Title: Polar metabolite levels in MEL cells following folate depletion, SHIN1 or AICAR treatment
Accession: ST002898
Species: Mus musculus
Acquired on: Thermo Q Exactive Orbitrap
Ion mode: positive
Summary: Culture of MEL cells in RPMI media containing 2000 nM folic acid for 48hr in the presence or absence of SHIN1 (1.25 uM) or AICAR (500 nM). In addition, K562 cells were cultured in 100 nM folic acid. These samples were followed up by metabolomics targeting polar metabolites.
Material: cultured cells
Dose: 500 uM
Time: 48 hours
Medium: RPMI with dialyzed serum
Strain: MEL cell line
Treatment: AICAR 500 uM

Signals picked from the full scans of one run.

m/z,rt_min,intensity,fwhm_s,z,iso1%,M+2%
174.071,8.17,1.1e6,16,-,-,-
172.059,8.17,1.0e6,14,-,-,-
172.074,8.17,8.9e5,14,-,-,-
442.979,8.17,8.4e5,14,1,17,-
276.066,8.17,8.3e5,7,-,-,-
78.036,8.17,7.1e5,9,-,-,-
74.024,8.17,7.0e5,18,-,-,-
188.035,8.17,5.6e5,11,-,-,-
193.083,8.17,4.6e5,14,-,-,-
592.995,8.17,4.3e5,11,-,-,-
199.624,8.17,3.8e5,11,-,-,-
377.141,8.17,3.6e5,10,-,-,-
100.112,8.17,3.3e5,18,-,-,-
158.093,8.17,3.1e5,16,-,-,-
262.105,8.17,3.1e5,10,-,-,-
205.046,8.17,2.9e5,16,-,-,-
279.046,8.17,2.9e5,5,-,-,-
172.075,8.21,1.1e6,16,-,-,-
166.109,8.21,7.9e5,14,-,-,-
107.066,8.21,6.9e5,16,-,-,-
194.049,8.21,6.5e5,11,-,-,-
75.026,8.21,5.4e5,14,-,-,-
172.127,8.21,2.9e5,14,-,-,-
173.060,8.21,2.9e5,16,-,-,-
98.071,8.25,2.1e6,9,-,-,-
173.067,8.25,1.2e6,16,-,-,-
225.048,8.25,1.1e6,14,-,-,-
83.060,8.25,9.1e5,9,-,-,-
166.048,8.25,4.9e5,9,-,-,-
383.155,8.25,4.1e5,13,-,-,-
256.045,8.27,2.6e5,14,-,-,-
77.027,8.29,1.3e6,16,-,-,-
172.061,8.29,1.1e6,14,-,-,-
244.129,8.29,9.8e5,18,-,-,-
347.089,8.29,9.5e5,9,1,18,-
173.074,8.29,7.1e5,16,-,-,-
236.150,8.29,6.3e5,14,-,-,-
117.066,8.29,6.1e5,27,-,-,-
301.067,8.29,6.0e5,8,1,17,-
121.040,8.29,5.3e5,11,-,-,-
199.072,8.29,3.0e5,23,-,-,-
253.148,8.29,2.4e5,11,-,-,-
232.082,8.33,1.5e6,20,-,-,-
139.050,8.33,3.5e5,16,-,-,-
326.089,8.33,3.5e5,10,-,-,-
204.064,8.33,3.1e5,11,-,-,-
247.129,8.36,2.2e6,16,-,-,-
174.076,8.36,6.1e5,27,-,-,-
168.077,8.36,5.4e5,18,-,-,-
279.119,8.36,5.3e5,15,1,23,-
216.051,8.36,4.6e5,14,-,-,-
365.098,8.36,4.0e5,10,-,-,-
271.056,8.36,3.2e5,11,-,-,-
304.103,8.36,2.5e5,10,-,-,-
284.134,8.38,3.0e5,15,-,-,-
234.077,8.40,2.0e6,32,-,-,-
150.076,8.40,1.9e6,20,-,-,-
296.098,8.40,1.8e6,17,-,-,-
162.076,8.40,1.5e6,36,-,-,-
180.087,8.40,1.4e6,30,-,-,-
458.131,8.40,1.2e6,9,1,18,-
88.039,8.40,1.2e6,14,-,-,-
177.088,8.40,1.2e6,14,-,-,-
203.103,8.40,9.0e5,18,-,-,-
424.122,8.40,7.6e5,8,1,14,4
311.029,8.40,7.0e5,12,1,6,-
248.077,8.40,6.9e5,25,-,-,-
189.037,8.40,6.7e5,11,-,-,-
250.092,8.40,5.9e5,31,-,-,-
352.088,8.40,5.4e5,17,-,-,-
413.063,8.40,4.8e5,9,-,-,-
186.076,8.40,3.7e5,14,-,-,-
410.042,8.40,3.5e5,15,-,-,-
142.050,8.40,3.3e5,23,-,-,-
192.109,8.40,3.3e5,14,-,-,-
457.135,8.40,3.1e5,8,-,-,-
221.077,8.40,2.6e5,18,-,-,-
250.051,8.40,2.5e5,17,-,-,-
321.093,8.40,2.5e5,20,-,-,-
269.040,8.42,1.8e6,9,1,10,-
391.081,8.42,4.9e5,8,1,31,-
352.055,8.42,3.1e5,11,-,-,-
328.124,8.42,2.5e5,10,-,-,-
297.027,8.44,1.2e6,10,1,9,-
278.087,8.44,1.1e6,20,1,11,-
297.040,8.44,9.9e5,10,1,3,-
147.077,8.44,9.5e5,41,-,-,-
214.071,8.44,9.2e5,11,-,-,-
191.067,8.44,9.1e5,25,-,-,-
173.021,8.44,8.4e5,11,-,-,-
295.051,8.44,7.0e5,14,1,22,-
450.091,8.44,5.9e5,9,1,11,-
257.077,8.44,5.5e5,16,-,-,-
91.039,8.44,4.0e5,11,-,-,-
229.082,8.44,3.6e5,23,-,-,-
245.077,8.44,3.6e5,18,-,-,-
227.103,8.44,3.4e5,14,-,-,-
98.984,8.44,3.4e5,9,-,-,-
464.134,8.44,3.3e5,10,1,33,-
334.983,8.44,3.2e5,11,-,-,-
373.088,8.44,3.1e5,14,-,-,-
245.113,8.44,2.9e5,14,-,-,-
230.066,8.44,2.8e5,50,-,-,-
182.082,8.44,2.8e5,23,-,-,-
223.027,8.44,2.6e5,9,-,-,-
134.045,8.44,2.5e5,20,-,-,-
315.038,8.44,2.5e5,12,-,-,-
345.104,8.44,2.4e5,9,-,-,-
129.036,8.44,2.4e5,11,-,-,-
332.065,8.46,1.9e6,12,1,10,-
281.068,8.46,1.5e6,14,1,12,-
305.098,8.46,1.4e6,15,1,11,-
337.020,8.46,8.7e5,14,1,4,-
390.096,8.46,6.0e5,10,-,-,-
455.047,8.46,5.0e5,9,1,27,-
263.057,8.46,4.6e5,15,-,-,-
458.077,8.46,4.2e5,9,1,13,-
463.032,8.46,3.9e5,9,-,-,-
280.072,8.46,3.6e5,14,-,-,-
119.034,8.48,1.9e6,14,-,-,-
315.082,8.48,1.1e6,12,-,-,-
351.104,8.48,1.1e6,13,-,-,-
137.045,8.48,1.0e6,14,-,-,-
442.117,8.48,9.6e5,11,1,12,-
259.006,8.48,6.3e5,8,-,-,-
143.045,8.48,5.8e5,16,-,-,-
243.061,8.48,5.2e5,20,-,-,-
273.072,8.48,5.0e5,12,-,-,-
181.009,8.48,4.9e5,20,-,-,-
349.077,8.48,4.9e5,15,-,-,-
441.121,8.48,4.7e5,11,-,-,-
263.088,8.48,4.2e5,18,-,-,-
235.063,8.48,4.1e5,20,-,-,-
104.111,8.48,4.0e5,9,-,-,-
174.088,8.48,3.8e5,32,-,-,-
293.098,8.48,3.8e5,20,-,-,-
234.097,8.48,3.6e5,25,-,-,-
273.108,8.48,3.6e5,12,-,-,-
446.076,8.48,3.1e5,14,-,-,-
260.076,8.48,3.0e5,20,-,-,-
104.104,8.48,2.8e5,16,-,-,-
382.115,8.48,2.8e5,17,-,-,-
374.156,8.48,2.7e5,14,-,-,-
345.188,8.48,2.4e5,16,-,-,-
190.071,8.51,2.0e6,14,-,-,-
319.023,8.51,1.6e6,15,1,15,6
235.093,8.51,9.5e5,16,-,-,-
447.073,8.51,5.7e5,5,-,-,-
574.095,8.51,5.2e5,14,-,-,-
264.072,8.51,4.5e5,19,-,-,-
319.077,8.51,3.5e5,17,-,-,-
288.071,8.51,3.3e5,15,-,-,-
392.119,8.51,3.1e5,20,-,-,-
272.088,8.51,2.7e5,16,-,-,-
128.071,8.51,2.6e5,30,-,-,-
132.102,8.51,2.5e5,27,-,-,-
318.027,8.53,3.5e5,16,-,-,-
400.126,8.53,2.8e5,14,-,-,-
201.016,8.55,1.9e6,11,-,-,-
302.053,8.55,1.5e6,15,-,-,-
130.050,8.55,1.2e6,25,-,-,-
162.040,8.55,1.1e6,30,-,-,-
247.140,8.55,9.2e5,14,-,-,-
214.032,8.55,9.0e5,25,-,-,-
325.031,8.55,8.9e5,10,-,-,-
372.140,8.55,7.5e5,15,1,19,-
231.098,8.55,7.3e5,23,-,-,-
260.161,8.55,5.5e5,11,-,-,-
222.998,8.55,4.0e5,11,-,-,-
172.116,8.55,3.6e5,59,-,-,-
259.093,8.55,3.4e5,17,-,-,-
324.093,8.55,3.1e5,18,-,-,-
238.056,8.55,2.9e5,9,-,-,-
338.109,8.55,2.7e5,19,-,-,-
253.148,8.55,2.6e5,11,-,-,-
495.140,8.55,2.5e5,16,1,15,-
324.035,8.55,2.4e5,11,-,-,-
407.094,8.57,1.8e6,9,1,18,2
291.119,8.57,6.3e5,22,1,6,-
346.125,8.57,4.8e5,11,-,-,-
330.130,8.57,4.1e5,14,-,-,-
264.108,8.57,4.0e5,26,-,-,-
355.075,8.57,3.2e5,11,-,-,-
390.067,8.57,2.4e5,11,-,-,-
160.024,8.59,2.0e6,20,-,-,-
129.018,8.59,2.0e6,11,-,-,-
210.061,8.59,2.0e6,9,-,-,-
338.342,8.59,1.9e6,20,1,19,-
338.050,8.59,1.9e6,8,-,-,-
175.024,8.59,1.8e6,9,-,-,-
369.114,8.59,1.8e6,19,1,15,-
190.035,8.59,1.7e6,11,-,-,-
709.073,8.59,1.7e6,9,-,-,-
717.062,8.59,1.6e6,9,-,-,-
202.035,8.59,1.6e6,9,-,-,-
308.091,8.59,1.6e6,22,1,15,2
298.077,8.59,1.5e6,5,-,-,-
178.035,8.59,1.5e6,25,-,-,-
258.045,8.59,1.4e6,6,-,-,-
313.034,8.59,1.4e6,7,1,13,-
146.045,8.59,1.3e6,23,-,-,-
294.082,8.59,1.2e6,8,-,-,-
336.054,8.59,1.1e6,8,-,-,-
245.066,8.59,1.1e6,20,-,-,-
201.051,8.59,1.1e6,11,-,-,-
180.051,8.59,1.1e6,14,-,-,-
122.071,8.59,9.9e5,9,-,-,-
444.057,8.59,9.2e5,8,-,-,-
446.054,8.59,9.1e5,8,-,-,-
307.082,8.59,8.3e5,7,-,-,-
112.087,8.59,8.1e5,9,-,-,-
176.056,8.59,8.0e5,11,-,-,-
136.062,8.59,8.0e5,34,-,-,-
156.029,8.59,8.0e5,20,-,-,-
290.056,8.59,7.9e5,7,-,-,-
499.058,8.59,7.8e5,7,-,-,-
144.029,8.59,7.5e5,14,-,-,-
144.066,8.59,7.1e5,30,-,-,-
448.051,8.59,7.0e5,8,-,-,-
225.072,8.59,6.9e5,16,-,-,-
285.047,8.59,6.9e5,8,-,-,-
157.013,8.59,6.7e5,9,-,-,-
236.077,8.59,6.6e5,20,-,-,-
229.035,8.59,6.4e5,11,-,-,-
83.061,8.59,6.3e5,11,-,-,-
227.223,8.59,6.2e5,29,-,-,-
259.045,8.59,6.2e5,8,-,-,-
261.072,8.59,6.2e5,11,-,-,-
194.066,8.59,6.2e5,16,-,-,-
342.044,8.59,6.1e5,8,-,-,-
172.024,8.59,6.1e5,20,-,-,-
276.072,8.59,6.1e5,19,-,-,-
299.038,8.59,5.9e5,8,-,-,-
218.066,8.59,5.6e5,23,-,-,-
164.056,8.59,5.5e5,11,-,-,-
140.082,8.59,5.4e5,7,-,-,-
128.034,8.59,5.0e5,43,-,-,-
342.080,8.59,4.9e5,10,-,-,-
206.066,8.59,4.9e5,18,-,-,-
332.076,8.59,4.6e5,8,-,-,-
184.108,8.59,4.6e5,14,-,-,-
393.051,8.59,4.6e5,8,-,-,-
200.056,8.59,4.5e5,23,-,-,-
497.061,8.59,4.5e5,7,-,-,-
354.084,8.59,4.4e5,7,-,-,-
158.045,8.59,4.4e5,23,-,-,-
266.087,8.59,4.2e5,18,-,-,-
391.054,8.59,4.2e5,8,-,-,-
263.000,8.59,4.2e5,8,-,-,-
319.114,8.59,4.2e5,17,-,-,-
161.056,8.59,4.1e5,18,-,-,-
316.066,8.59,4.0e5,11,-,-,-
398.093,8.59,3.9e5,16,-,-,-
284.077,8.59,3.9e5,18,-,-,-
250.057,8.59,3.9e5,9,-,-,-
442.060,8.59,3.8e5,8,-,-,-
372.056,8.59,3.7e5,7,-,-,-
306.082,8.59,3.7e5,17,-,-,-
182.045,8.59,3.6e5,20,-,-,-
329.008,8.59,3.6e5,9,-,-,-
187.035,8.59,3.5e5,9,-,-,-
222.061,8.59,3.5e5,16,-,-,-
218.030,8.59,3.4e5,18,-,-,-
276.035,8.59,3.3e5,5,-,-,-
188.056,8.59,3.2e5,14,-,-,-
341.124,8.59,3.1e5,7,-,-,-
283.050,8.59,3.1e5,8,-,-,-
303.033,8.59,3.1e5,7,-,-,-
257.049,8.59,3.0e5,7,-,-,-
188.019,8.59,3.0e5,36,-,-,-
189.051,8.59,2.9e5,9,-,-,-
280.121,8.59,2.9e5,6,-,-,-
144.048,8.59,2.9e5,16,-,-,-
312.038,8.59,2.9e5,8,-,-,-
244.043,8.59,2.8e5,9,-,-,-
153.066,8.59,2.7e5,16,-,-,-
258.060,8.59,2.7e5,15,-,-,-
363.121,8.59,2.7e5,9,-,-,-
318.081,8.59,2.7e5,12,-,-,-
227.055,8.59,2.7e5,14,-,-,-
395.048,8.59,2.6e5,6,-,-,-
322.077,8.59,2.6e5,20,-,-,-
412.049,8.59,2.5e5,10,-,-,-
402.067,8.59,2.5e5,9,-,-,-
152.072,8.59,2.4e5,23,-,-,-
340.047,8.61,1.4e6,8,-,-,-
342.120,8.61,1.1e6,8,1,13,-
322.107,8.61,7.4e5,9,1,26,-
390.044,8.61,2.4e5,9,-,-,-
176.092,8.63,1.7e6,20,-,-,-
208.045,8.63,1.3e6,11,-,-,-
230.027,8.63,1.2e6,14,-,-,-
221.113,8.63,1.2e6,16,-,-,-
209.077,8.63,1.2e6,18,-,-,-
201.087,8.63,1.1e6,16,-,-,-
238.092,8.63,9.2e5,16,-,-,-
177.051,8.63,7.4e5,11,-,-,-
144.982,8.63,7.3e5,18,-,-,-
228.090,8.63,6.7e5,11,-,-,-
194.085,8.63,6.3e5,39,-,-,-
118.050,8.63,5.5e5,23,-,-,-
347.076,8.63,5.3e5,9,-,-,-
212.056,8.63,4.6e5,11,-,-,-
241.034,8.63,4.6e5,9,-,-,-
225.091,8.63,4.2e5,14,-,-,-
183.077,8.63,4.1e5,14,-,-,-
163.072,8.63,3.8e5,25,-,-,-
111.008,8.63,3.8e5,11,-,-,-
236.113,8.63,3.8e5,14,-,-,-
212.105,8.63,3.7e5,9,-,-,-
117.018,8.63,3.5e5,18,-,-,-
256.043,8.63,3.2e5,8,-,-,-
282.118,8.63,3.1e5,15,-,-,-
213.095,8.63,3.1e5,18,-,-,-
85.029,8.63,2.9e5,9,-,-,-
189.985,8.63,2.7e5,9,-,-,-
171.077,8.63,2.5e5,9,-,-,-
314.085,8.65,2.0e6,9,1,12,-
401.124,8.65,6.1e5,10,-,-,-
352.105,8.65,5.7e5,8,-,-,-
275.088,8.67,1.6e6,12,1,10,-
401.215,8.67,1.3e6,14,1,24,-
191.103,8.67,1.3e6,9,-,-,-
138.600,8.67,1.3e6,9,-,-,-
216.581,8.67,1.1e6,9,-,-,-
208.082,8.67,9.8e5,20,-,-,-
260.172,8.67,8.4e5,11,-,-,-
230.114,8.67,7.8e5,11,-,-,-
360.140,8.67,6.9e5,11,1,8,-
248.113,8.67,5.5e5,9,-,-,-
275.135,8.67,4.8e5,11,-,-,-
129.594,8.67,4.8e5,9,-,-,-
297.069,8.67,4.1e5,9,-,-,-
268.103,8.67,3.6e5,16,-,-,-
90.091,8.67,3.5e5,11,-,-,-
215.067,8.67,3.4e5,23,-,-,-
244.093,8.67,3.1e5,14,-,-,-
125.071,8.67,2.9e5,9,-,-,-
402.145,8.67,2.7e5,10,-,-,-
146.981,8.67,2.7e5,23,-,-,-
204.098,8.67,2.7e5,9,-,-,-
206.103,8.67,2.4e5,14,-,-,-
412.118,8.68,8.5e5,9,1,20,-
411.122,8.68,2.6e5,9,-,-,-
107.066,8.70,1.4e6,16,-,-,-
78.067,8.70,8.8e5,14,-,-,-
513.126,8.70,5.4e5,10,1,19,-
375.199,8.70,4.4e5,12,1,17,-
124.073,8.70,4.0e5,9,-,-,-
311.108,8.70,3.8e5,7,-,-,-
84.044,8.70,3.4e5,30,-,-,-
358.197,8.70,3.1e5,5,-,-,-
366.115,8.70,3.0e5,23,-,-,-
474.104,8.70,2.8e5,7,-,-,-
332.147,8.74,1.4e6,12,1,15,-
146.165,8.74,6.9e5,20,-,-,-
257.067,8.74,6.2e5,12,-,-,-
128.107,8.74,4.0e5,23,-,-,-
110.071,8.78,1.4e6,18,-,-,-
230.186,8.78,1.2e6,14,-,-,-
332.095,8.78,9.6e5,12,-,-,-
118.079,8.78,6.0e5,18,-,-,-
225.048,8.78,4.6e5,9,-,-,-
292.103,8.82,1.6e6,11,1,15,-
401.137,8.84,9.1e5,10,-,-,-
403.136,8.84,4.3e5,15,-,-,-
258.222,8.85,1.8e6,6,-,-,-
258.137,8.85,1.5e6,14,-,-,-
98.984,8.85,1.1e6,9,-,-,-
385.154,8.85,3.5e5,9,-,-,-
255.499,8.85,3.1e5,19,-,-,-
343.153,8.85,3.1e5,9,-,-,-
698.266,8.89,1.1e6,14,-,-,-
259.127,8.89,8.4e5,7,-,-,-
270.111,8.89,4.4e5,11,-,-,-
296.098,8.89,4.1e5,15,-,-,-
396.158,8.89,4.1e5,7,-,-,-
389.179,8.89,4.1e5,7,-,-,-
397.154,8.91,1.1e6,9,-,-,-
261.181,8.91,1.0e6,16,-,-,-
114.055,8.93,2.1e6,18,-,-,-
86.096,8.93,1.3e6,16,-,-,-
71.073,8.93,9.2e5,14,-,-,-
240.100,8.93,6.4e5,9,-,-,-
305.084,8.93,5.4e5,11,-,-,-
133.063,8.93,4.9e5,11,-,-,-
261.173,8.95,1.1e6,18,-,-,-
261.117,8.97,2.1e6,15,-,-,-
296.065,8.97,2.0e6,20,-,-,-
98.984,8.97,9.8e5,9,-,-,-
275.088,8.97,8.8e5,11,-,-,-
263.105,8.97,8.4e5,7,-,-,-
469.198,8.97,8.1e5,17,-,-,-
432.143,8.97,7.9e5,11,-,-,-
258.068,8.97,6.9e5,15,-,-,-
132.071,8.97,6.4e5,14,-,-,-
364.080,8.97,6.2e5,11,-,-,-
166.063,8.97,6.0e5,9,-,-,-
258.157,8.97,5.4e5,9,-,-,-
522.203,8.97,5.0e5,11,-,-,-
